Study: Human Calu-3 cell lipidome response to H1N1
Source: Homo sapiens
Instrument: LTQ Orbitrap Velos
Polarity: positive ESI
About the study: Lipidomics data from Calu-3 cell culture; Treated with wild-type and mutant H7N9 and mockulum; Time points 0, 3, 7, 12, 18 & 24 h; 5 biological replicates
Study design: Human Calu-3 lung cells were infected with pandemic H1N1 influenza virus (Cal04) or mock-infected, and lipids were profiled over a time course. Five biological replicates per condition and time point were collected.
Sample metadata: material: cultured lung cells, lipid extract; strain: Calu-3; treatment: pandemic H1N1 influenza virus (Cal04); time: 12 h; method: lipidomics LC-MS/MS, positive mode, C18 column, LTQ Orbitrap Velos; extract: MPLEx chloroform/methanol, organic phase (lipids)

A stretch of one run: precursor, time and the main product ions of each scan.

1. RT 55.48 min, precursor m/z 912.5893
184.0704, 13% | 307.2045, 16% | 465.5276, 20% | 630.7946, 24% | 643.4075, 12% | 651.7788, 24% | 652.5709, 32% | 718.7666, 13% | 727.5924, 20% | 754.9535, 20% |
818.7751, 24% | 826.6447, 13% | 830.8584, 18% | 852.4489, 100% | 853.5400, 51% | 894.4058, 20% | 895.1907, 27% | 895.8827, 23%

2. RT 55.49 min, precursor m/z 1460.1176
692.5820, 19% | 693.6251, 19% | 716.6821, 11% | 717.8209, 12% | 718.6116, 100% | 732.6940, 10% | 740.5860, 6% | 741.6656, 9% | 742.6192, 79% | 743.6146, 7% |
744.6333, 10% | 756.6326, 14% | 766.6420, 10% | 767.6265, 12% | 768.6729, 11% | 925.6482, 10% | 1401.2849, 5%

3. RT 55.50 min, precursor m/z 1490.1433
716.6492, 10% | 717.6937, 10% | 718.6501, 100% | 719.5898, 7% | 720.6294, 4% | 732.7437, 11% | 744.6870, 6% | 745.6467, 4% | 758.6730, 4% | 769.7551, 6% |
770.6763, 6% | 771.7990, 5% | 772.6547, 82% | 773.6053, 10% | 786.6398, 15% | 941.7595, 4% | 955.7390, 11% | 1431.2562, 7%

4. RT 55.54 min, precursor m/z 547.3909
159.8613, 15% | 177.1593, 18% | 305.2665, 40% | 399.8540, 21% | 415.4289, 31% | 434.4476, 32% | 435.1399, 100% | 482.6769, 21% | 511.7902, 66% | 534.8467, 25%

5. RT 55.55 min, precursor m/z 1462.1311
693.6255, 6% | 718.6219, 100% | 719.6024, 55% | 720.6010, 12% | 732.6473, 13% | 733.6536, 8% | 742.6071, 37% | 743.6111, 45% | 744.6078, 64% | 756.6236, 7% |
757.6471, 9% | 758.6365, 9% | 768.6628, 6% | 769.6328, 8% | 901.7086, 8% | 926.6642, 6% | 927.6750, 6% | 1402.0374, 6%

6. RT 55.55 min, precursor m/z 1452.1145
717.8831, 9% | 718.6292, 100% | 719.6293, 11% | 732.6133, 15% | 733.7622, 9% | 734.6271, 65% | 735.6187, 6% | 748.6002, 12% | 901.6926, 4% | 917.6808, 10% |
1393.1694, 5%

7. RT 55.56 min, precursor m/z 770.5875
184.0504, 100% | 185.0526, 26% | 186.0988, 12% | 629.6238, 12% | 647.6722, 6% | 711.6091, 6% | 727.5566, 44%

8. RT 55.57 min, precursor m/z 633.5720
93.0689, 4% | 95.0844, 45% | 97.1000, 27% | 107.0843, 3% | 109.0998, 37% | 111.1155, 16% | 113.0947, 3% | 121.0995, 9% | 123.1152, 20% | 125.1309, 3% |
135.1150, 9% | 137.1307, 8% | 149.1305, 6% | 151.1461, 4% | 267.2648, 9% | 275.2690, 7% | 293.2798, 20% | 633.5729, 100%

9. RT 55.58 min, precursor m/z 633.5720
149.1290, 8% | 151.1781, 9% | 163.1116, 7% | 165.1416, 6% | 179.1131, 4% | 249.2319, 6% | 267.3114, 22% | 275.2607, 16% | 293.3249, 100% | 305.3440, 6% |
321.3902, 5% | 325.3108, 6% | 331.2592, 5% | 349.2939, 49% | 377.2879, 8% | 559.6306, 34% | 577.7719, 4% | 615.7649, 7%

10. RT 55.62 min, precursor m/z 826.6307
284.8079, 24% | 382.3300, 46% | 407.4810, 46% | 460.2226, 45% | 487.0868, 53% | 489.3583, 16% | 598.3526, 59% | 611.7383, 26% | 613.1097, 31% | 685.9049, 85% |
713.6888, 22% | 769.4440, 59% | 770.5366, 33% | 771.6016, 46% | 796.1549, 66% | 797.9493, 46% | 802.4369, 39% | 809.0305, 100%

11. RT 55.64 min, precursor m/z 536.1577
147.0637, 5% | 149.0429, 62% | 167.0533, 13% | 221.0814, 14% | 223.0607, 12% | 225.0396, 4% | 239.0917, 6% | 281.0475, 83% | 299.0578, 100% | 326.9616, 7% |
341.0138, 11% | 344.9721, 23% | 359.0237, 17% | 415.0316, 52%

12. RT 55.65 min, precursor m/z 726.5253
91.0531, 18% | 93.0686, 14% | 95.0843, 20% | 105.0684, 13% | 119.0839, 23% | 121.0994, 15% | 129.0529, 20% | 133.0993, 14% | 203.1763, 20% | 204.1796, 20% |
266.2801, 23% | 267.2837, 18% | 361.2689, 52% | 362.2719, 100% | 363.2749, 64% | 364.2563, 28% | 365.2591, 33% | 366.2622, 19%

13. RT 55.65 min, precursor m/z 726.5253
227.0938, 10% | 285.3148, 10% | 338.2072, 9% | 361.3669, 17% | 362.3254, 17% | 364.2477, 59% | 365.3539, 100% | 366.3798, 36% | 437.3312, 10% | 485.3632, 13% |
563.6943, 9% | 627.5886, 9% | 629.4841, 14% | 666.5098, 26% | 667.6272, 41% | 670.5720, 6% | 707.6224, 63% | 708.6113, 60%

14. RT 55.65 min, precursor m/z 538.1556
149.0429, 100% | 151.0395, 29% | 167.0531, 19% | 221.0813, 17% | 223.0629, 14% | 281.0474, 74% | 282.0481, 34% | 283.0445, 82% | 299.0577, 85% | 300.0582, 40% |
301.0551, 99% | 343.0114, 14% | 344.9719, 14% | 346.9695, 33% | 361.0217, 22% | 415.0308, 12% | 416.0315, 14% | 417.0292, 89%

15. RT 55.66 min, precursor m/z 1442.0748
361.3646, 12% | 694.6740, 14% | 706.6292, 86% | 707.5758, 100% | 708.6189, 30% | 720.6566, 58% | 721.6658, 44% | 722.6495, 54% | 723.7332, 31% | 734.6019, 30% |
735.8832, 55% | 736.7697, 40% | 749.5956, 12% | 905.5684, 9% | 917.8837, 11% | 1081.9854, 14% | 1383.1415, 11% | 1417.6239, 14%

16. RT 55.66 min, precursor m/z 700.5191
93.0687, 6% | 95.0844, 14% | 97.1000, 9% | 107.0841, 6% | 109.0998, 8% | 111.1154, 4% | 121.0996, 15% | 123.1152, 6% | 135.1150, 13% | 149.1304, 6% |
237.2180, 5% | 292.2957, 22% | 311.2539, 100% | 339.2846, 8% | 390.2715, 13%

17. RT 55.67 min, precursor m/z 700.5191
171.9271, 63% | 200.8028, 31% | 311.2250, 54% | 419.1317, 44% | 453.1864, 26% | 476.3291, 100% | 576.4982, 59% | 643.6127, 21% | 678.7295, 48% | 681.5961, 24%

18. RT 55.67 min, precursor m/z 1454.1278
718.6024, 82% | 719.5948, 100% | 720.5811, 24% | 732.6049, 9% | 733.6621, 11% | 734.6068, 52% | 735.5981, 62% | 736.5838, 13% | 748.6257, 10% | 749.5841, 12% |
902.6808, 5% | 917.7419, 8% | 918.6562, 10% | 1394.1306, 6%

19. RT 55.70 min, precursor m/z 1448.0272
361.3346, 10% | 364.2531, 27% | 583.5537, 9% | 724.5399, 100% | 946.8549, 20%

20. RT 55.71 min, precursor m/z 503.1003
221.1721, 39% | 263.9926, 6% | 281.0717, 100% | 299.1161, 12% | 339.7594, 9% | 341.1801, 13% | 359.0901, 17% | 383.8159, 5% | 415.0940, 41% | 443.3790, 32%

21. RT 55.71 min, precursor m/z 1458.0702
681.5301, 15% | 690.4377, 11% | 692.6061, 14% | 716.6432, 41% | 720.6937, 11% | 721.7180, 6% | 730.8552, 11% | 733.9515, 8% | 734.7077, 100% | 735.5800, 9% |
737.7554, 9% | 739.1522, 8% | 740.6459, 51% | 742.7346, 35% | 756.7947, 8% | 766.5413, 13% | 768.6852, 15% | 925.7078, 6%

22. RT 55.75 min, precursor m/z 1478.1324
718.6022, 100% | 719.4515, 4% | 732.6801, 11% | 734.6456, 28% | 735.6562, 14% | 742.6360, 12% | 743.6627, 13% | 744.6609, 36% | 748.6544, 5% | 758.6724, 6% |
760.6166, 72% | 774.7003, 16% | 943.7227, 10% | 1419.2301, 7%

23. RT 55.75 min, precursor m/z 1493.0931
734.6034, 91% | 735.5894, 5% | 748.6271, 14% | 760.6580, 100% | 774.6677, 14% | 917.7079, 5% | 943.7041, 6% | 1435.1333, 6%

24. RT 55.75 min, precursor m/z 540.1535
149.0427, 76% | 150.0416, 20% | 151.0393, 57% | 281.0468, 24% | 282.0474, 25% | 283.0442, 86% | 284.0443, 27% | 285.0410, 30% | 299.0573, 28% | 300.0578, 28% |
301.0547, 100% | 302.0551, 30% | 303.0520, 42% | 346.9690, 23% | 348.9664, 22% | 417.0281, 15% | 418.0289, 16% | 419.0262, 52%

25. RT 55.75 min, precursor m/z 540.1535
283.0712, 11% | 285.0383, 5% | 507.1523, 35% | 522.2316, 5% | 523.1699, 100%

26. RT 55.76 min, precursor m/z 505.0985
221.1730, 14% | 222.0987, 7% | 223.0965, 14% | 281.0293, 67% | 282.0899, 35% | 283.0467, 100% | 341.1497, 5% | 342.0561, 6% | 343.1033, 14% | 415.0754, 8% |
416.2508, 11% | 417.1270, 61%

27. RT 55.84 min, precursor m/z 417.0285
184.0701, 5% | 241.8107, 4% | 327.9586, 4% | 328.9582, 33% | 344.9723, 15% | 345.9706, 14% | 346.9688, 100% | 347.9682, 12% | 401.0013, 5% | 417.0279, 53%

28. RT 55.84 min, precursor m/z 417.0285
327.1022, 16% | 328.0460, 22% | 328.9394, 100% | 330.0021, 20% | 400.8631, 9%

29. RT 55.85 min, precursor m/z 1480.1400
718.6248, 86% | 719.6168, 100% | 720.6160, 17% | 732.6173, 9% | 733.6490, 12% | 734.6218, 15% | 735.6862, 15% | 744.6199, 19% | 745.6293, 22% | 746.6008, 5% |
760.6105, 56% | 761.6136, 62% | 762.6528, 15% | 774.6273, 12% | 775.6428, 11% | 943.5913, 6% | 944.7025, 12% | 1420.1260, 8%

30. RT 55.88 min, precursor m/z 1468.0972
706.7470, 20% | 707.5994, 18% | 720.7034, 6% | 734.6075, 100% | 748.7379, 15% | 760.5900, 15% | 761.6268, 17% | 774.7427, 6% | 917.8054, 7%

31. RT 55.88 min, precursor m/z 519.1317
105.0393, 4% | 121.9929, 5% | 149.0429, 89% | 167.0530, 12% | 180.1726, 4% | 221.0814, 13% | 225.0397, 14% | 281.0472, 96% | 299.0579, 100% | 326.9619, 8% |
341.0055, 5% | 344.9714, 43% | 359.0236, 12% | 488.0506, 4%

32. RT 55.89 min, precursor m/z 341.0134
107.1116, 6% | 245.7700, 5% | 289.7790, 12% | 325.0473, 100%

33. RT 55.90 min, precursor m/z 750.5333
91.0531, 12% | 93.0687, 12% | 95.0844, 14% | 105.0686, 10% | 107.0841, 10% | 109.0998, 7% | 119.0840, 16% | 121.0996, 12% | 129.0529, 8% | 131.0838, 10% |
133.0993, 12% | 203.1764, 12% | 266.2805, 11% | 292.2958, 11% | 361.2690, 58% | 364.2561, 21% | 387.2843, 100% | 390.2716, 23%

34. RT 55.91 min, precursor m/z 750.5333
361.2631, 26% | 364.3415, 85% | 387.2862, 39% | 390.2753, 100% | 609.5233, 14% | 732.5626, 28%

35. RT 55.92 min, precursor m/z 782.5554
146.9797, 100% | 184.0706, 15% | 577.5106, 43% | 599.4922, 52% | 723.4832, 11%

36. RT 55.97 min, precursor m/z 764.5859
184.0707, 100% | 185.0742, 41% | 186.0750, 43% | 187.0785, 11%

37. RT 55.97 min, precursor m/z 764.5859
183.9690, 100% | 185.1063, 49% | 186.0668, 50% | 186.9826, 6% | 705.6554, 56%

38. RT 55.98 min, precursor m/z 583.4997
91.0530, 15% | 93.0688, 25% | 95.0843, 43% | 97.0637, 28% | 97.1001, 13% | 105.0685, 15% | 107.0841, 20% | 109.0998, 16% | 119.0838, 15% | 121.0995, 32% |
123.1151, 11% | 133.0990, 14% | 135.1150, 23% | 145.0994, 7% | 149.1295, 7% | 203.1765, 7% | 279.2645, 100% | 583.4998, 24%

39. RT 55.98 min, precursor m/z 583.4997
213.1444, 34% | 267.2057, 100% | 287.6976, 30% | 289.2419, 15% | 509.9303, 33% | 525.1768, 25% | 547.6157, 45%

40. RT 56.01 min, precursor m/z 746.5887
184.0013, 100% | 185.0084, 20% | 185.9632, 8% | 703.5270, 24% | 704.5836, 4%

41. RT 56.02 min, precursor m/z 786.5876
184.0179, 100% | 185.2305, 6% | 236.1611, 6% | 244.8632, 4% | 428.4911, 5% | 663.4568, 15% | 726.3900, 9% | 727.7780, 9%

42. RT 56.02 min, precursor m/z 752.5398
91.0530, 18% | 93.0686, 16% | 95.0842, 18% | 105.0684, 13% | 119.0839, 23% | 121.0992, 17% | 133.0993, 18% | 203.1768, 12% | 361.2686, 28% | 362.2719, 51% |
363.2747, 32% | 364.2569, 15% | 365.2587, 17% | 387.2842, 48% | 388.2876, 100% | 389.2902, 70% | 390.2727, 14% | 391.2754, 23%

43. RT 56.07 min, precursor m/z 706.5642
184.0147, 100% | 266.2337, 16% | 583.6213, 12%

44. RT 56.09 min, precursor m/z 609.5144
130.9314, 100% | 161.0399, 47% | 187.1516, 41% | 213.1585, 48% | 257.2510, 56% | 269.1352, 86% | 279.1831, 73% | 279.9230, 56% | 281.2174, 67% | 311.1345, 69% |
395.4601, 60% | 423.3701, 45% | 435.3813, 50% | 517.6687, 43% | 519.4395, 61% | 573.7569, 98% | 591.5673, 71% | 592.7136, 42%

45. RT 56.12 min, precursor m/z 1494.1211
734.6256, 83% | 735.6796, 100% | 736.6937, 20% | 748.6805, 12% | 749.6942, 8% | 760.0161, 5% | 760.6624, 68% | 761.6699, 73% | 762.5945, 27% | 775.6940, 23% |
918.5668, 10% | 944.6047, 10% | 1460.0035, 8%

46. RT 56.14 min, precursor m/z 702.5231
127.8979, 4% | 184.0712, 12% | 312.2551, 6% | 337.2690, 54% | 338.2723, 100% | 339.2750, 56% | 364.2580, 11% | 365.2598, 12% | 400.3100, 4% | 497.2663, 5% |
561.5123, 7% | 617.7519, 5% | 632.4688, 6%

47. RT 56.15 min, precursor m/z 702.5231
268.2438, 5% | 337.3462, 11% | 338.3700, 38% | 339.2395, 18% | 340.1955, 4% | 364.2705, 64% | 365.2340, 100% | 366.3179, 66% | 390.2207, 8% | 391.3880, 7% |
561.6415, 12% | 684.6141, 54%

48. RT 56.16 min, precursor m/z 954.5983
213.9405, 5% | 289.2572, 28% | 387.7295, 7% | 613.0311, 36% | 624.3159, 27% | 630.7952, 75% | 665.4470, 13% | 901.8336, 18% | 909.9880, 33% | 934.1385, 15% |
935.9919, 11% | 936.7629, 100%

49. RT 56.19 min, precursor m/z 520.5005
252.2651, 12% | 253.2684, 12% | 264.2648, 90% | 265.2683, 100% | 282.2750, 19% | 283.2786, 21% | 503.4954, 4%

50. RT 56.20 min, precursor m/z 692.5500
184.0224, 100% | 289.1954, 10% | 551.1492, 6%

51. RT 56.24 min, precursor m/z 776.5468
93.0687, 4% | 95.0844, 6% | 184.0707, 100% | 185.0741, 9% | 186.0752, 5% | 198.0861, 14% | 281.2436, 5% | 292.2962, 11% | 387.2843, 55% | 390.2718, 12%

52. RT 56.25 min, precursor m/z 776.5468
183.9924, 9% | 198.1007, 4% | 369.3856, 6% | 387.4311, 29% | 390.2538, 100% | 450.1173, 5% | 464.3989, 5% | 635.6553, 8% | 733.8689, 14% | 758.8457, 14%

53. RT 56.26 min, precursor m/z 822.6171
184.0695, 83% | 185.1225, 19% | 186.1779, 5% | 566.4260, 10% | 639.5112, 100% | 642.8361, 4% | 763.4636, 50% | 764.1692, 5% | 822.6204, 27%

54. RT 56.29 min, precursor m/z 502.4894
298.0886, 15% | 386.0623, 8% | 419.8511, 12% | 443.4244, 100% | 446.7721, 18% | 456.0800, 18%

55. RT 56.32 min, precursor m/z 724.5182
91.0531, 13% | 93.0687, 12% | 95.0844, 15% | 105.0685, 12% | 107.0842, 10% | 117.0683, 7% | 119.0840, 20% | 121.0996, 13% | 129.0529, 17% | 131.0838, 10% |
133.0993, 14% | 147.1148, 8% | 171.1143, 7% | 203.1764, 23% | 266.2804, 25% | 269.2224, 10% | 361.2690, 100% | 364.2562, 42%

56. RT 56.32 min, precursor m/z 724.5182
361.2961, 31% | 364.2795, 100% | 600.5594, 5% | 706.5577, 15%

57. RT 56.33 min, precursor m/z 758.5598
184.0222, 55% | 292.3499, 100% | 293.3398, 14% | 294.8961, 13% | 388.2793, 5% | 396.3455, 6% | 428.3130, 13% | 446.3903, 13% | 494.4267, 5% | 512.6848, 8% |
605.5417, 12% | 612.9374, 5% | 634.7872, 17% | 636.5105, 6% | 637.4941, 18% | 648.5216, 19% | 683.7439, 7% | 753.0962, 7%

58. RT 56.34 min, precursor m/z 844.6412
306.1274, 8% | 409.7904, 8% | 423.4507, 12% | 464.4850, 20% | 479.2748, 12% | 504.3211, 22% | 661.6895, 13% | 682.6798, 17% | 727.0804, 8% | 738.5585, 9% |
747.2195, 17% | 757.7638, 16% | 784.6375, 42% | 785.6632, 100% | 786.5374, 18% | 788.6232, 16% | 803.4081, 8% | 817.6179, 9%

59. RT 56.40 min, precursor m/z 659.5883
93.0687, 15% | 95.0844, 100% | 97.1000, 31% | 107.0841, 14% | 109.0998, 64% | 111.1154, 14% | 121.0995, 29% | 123.1153, 31% | 125.0943, 8% | 133.0994, 7% |
135.1149, 18% | 137.1306, 12% | 147.1148, 10% | 149.1306, 6% | 175.1454, 8% | 267.2642, 6% | 301.2847, 6% | 659.5878, 71%

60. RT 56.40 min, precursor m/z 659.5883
159.1670, 15% | 175.1627, 22% | 181.2209, 17% | 189.2405, 34% | 207.2199, 20% | 219.1110, 11% | 233.2363, 9% | 235.2807, 19% | 291.2517, 10% | 301.2578, 39% |
319.3084, 18% | 339.3643, 12% | 341.3179, 30% | 375.3976, 100% | 429.7242, 18% | 585.7459, 29% | 603.4584, 20% | 641.4886, 13%

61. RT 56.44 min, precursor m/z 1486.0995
627.6188, 10% | 692.7118, 9% | 716.9078, 16% | 718.7541, 84% | 732.6670, 13% | 737.7788, 9% | 742.6780, 48% | 744.6793, 9% | 756.6333, 15% | 758.6857, 12% |
766.5333, 7% | 768.6210, 100% | 770.6720, 31% | 782.7869, 21% | 786.6570, 8% | 794.6980, 27% | 925.7141, 9% | 1427.2965, 19%

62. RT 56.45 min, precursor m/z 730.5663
135.1032, 7% | 184.0746, 51% | 305.3047, 9% | 410.2686, 11% | 464.4777, 5% | 489.4504, 6% | 490.4562, 6% | 585.7648, 26% | 606.5591, 13% | 607.5934, 100% |
632.6135, 26% | 633.5422, 5% | 711.9304, 17%

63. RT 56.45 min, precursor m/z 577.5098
93.0687, 5% | 95.0844, 50% | 97.1000, 22% | 107.0842, 5% | 109.0998, 34% | 111.1154, 11% | 121.0996, 20% | 123.1152, 18% | 135.1150, 20% | 137.1306, 8% |
149.1304, 9% | 151.1460, 5% | 163.1458, 4% | 165.1615, 5% | 239.2334, 14% | 247.2386, 8% | 265.2489, 21% | 577.5107, 100%

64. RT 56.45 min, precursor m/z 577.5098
123.1028, 19% | 134.9985, 6% | 139.1158, 9% | 149.9079, 6% | 237.2723, 19% | 239.1909, 67% | 247.1628, 13% | 265.1894, 100% | 266.3187, 8% | 267.2931, 16% |
313.2555, 14% | 321.3513, 14% | 337.1896, 4% | 389.6925, 13% | 391.4354, 14% | 504.4962, 9% | 528.4377, 5% | 560.7055, 6%

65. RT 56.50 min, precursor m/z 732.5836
184.0506, 71% | 185.1315, 8% | 234.1779, 7% | 269.2021, 6% | 292.3428, 5% | 395.8303, 6% | 568.5165, 5% | 585.3544, 4% | 586.6044, 10% | 587.6593, 56% |
607.5700, 17% | 608.6216, 80% | 609.5989, 100% | 725.9359, 9%

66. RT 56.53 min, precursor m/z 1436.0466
387.6767, 7% | 390.2188, 8% | 521.4981, 6% | 577.7333, 18% | 692.7184, 12% | 704.5341, 11% | 706.0359, 10% | 707.5263, 7% | 718.7589, 100% | 742.8213, 13% |
759.7826, 6% | 770.7195, 16% | 840.7026, 14% | 867.6456, 7% | 1288.3597, 6% | 1334.0217, 6% | 1354.8287, 6% | 1369.8287, 7%

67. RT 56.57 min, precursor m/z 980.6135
217.9370, 11% | 417.3875, 18% | 796.7864, 51% | 850.9149, 33% | 856.6769, 14% | 922.0563, 23% | 960.2711, 11% | 961.9000, 100% | 962.8969, 96%

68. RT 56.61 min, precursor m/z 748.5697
184.0720, 41% | 383.2525, 6% | 625.5906, 100% | 627.3020, 5% | 650.6556, 32% | 705.5947, 14%

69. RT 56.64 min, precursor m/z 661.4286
265.1399, 11% | 294.1679, 8% | 323.2818, 7% | 549.3553, 5% | 550.5827, 6% | 605.4641, 100% | 643.5953, 17%

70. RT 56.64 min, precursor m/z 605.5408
93.0688, 5% | 95.0844, 47% | 97.1000, 26% | 107.0841, 6% | 109.0998, 36% | 111.1154, 16% | 121.0996, 22% | 123.1152, 16% | 135.1150, 21% | 137.1306, 8% |
149.1304, 10% | 151.1459, 5% | 247.2385, 9% | 265.2489, 23% | 267.2648, 7% | 493.2429, 7% | 549.3047, 11% | 605.5413, 100%

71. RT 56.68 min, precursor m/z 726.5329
179.9220, 53% | 314.7048, 27% | 363.9442, 21% | 390.6540, 55% | 397.3002, 14% | 579.5701, 31% | 587.3680, 100% | 628.8387, 43% | 637.1555, 37% | 638.7718, 24% |
639.6922, 50% | 642.1711, 19% | 666.1840, 29% | 668.6971, 33% | 707.6411, 19%

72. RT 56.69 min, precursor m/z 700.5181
364.3743, 59% | 379.2971, 21% | 400.3955, 22% | 441.3683, 42% | 573.4955, 37% | 620.1775, 44% | 635.5009, 79% | 641.4199, 48% | 642.8554, 100% | 689.3602, 47% |
692.4956, 38%

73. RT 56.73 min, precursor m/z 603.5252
93.0688, 15% | 95.0844, 76% | 97.1000, 42% | 107.0842, 16% | 109.0999, 53% | 111.1155, 23% | 121.0996, 50% | 123.1153, 21% | 135.1151, 50% | 137.1307, 8% |
149.1305, 25% | 151.1461, 9% | 153.1254, 5% | 163.1461, 11% | 165.1616, 7% | 247.2386, 22% | 265.2491, 49% | 603.5262, 100%

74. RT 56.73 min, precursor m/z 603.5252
135.0742, 6% | 247.1876, 19% | 265.2197, 100% | 321.2533, 26% | 529.5555, 17% | 547.6285, 6%
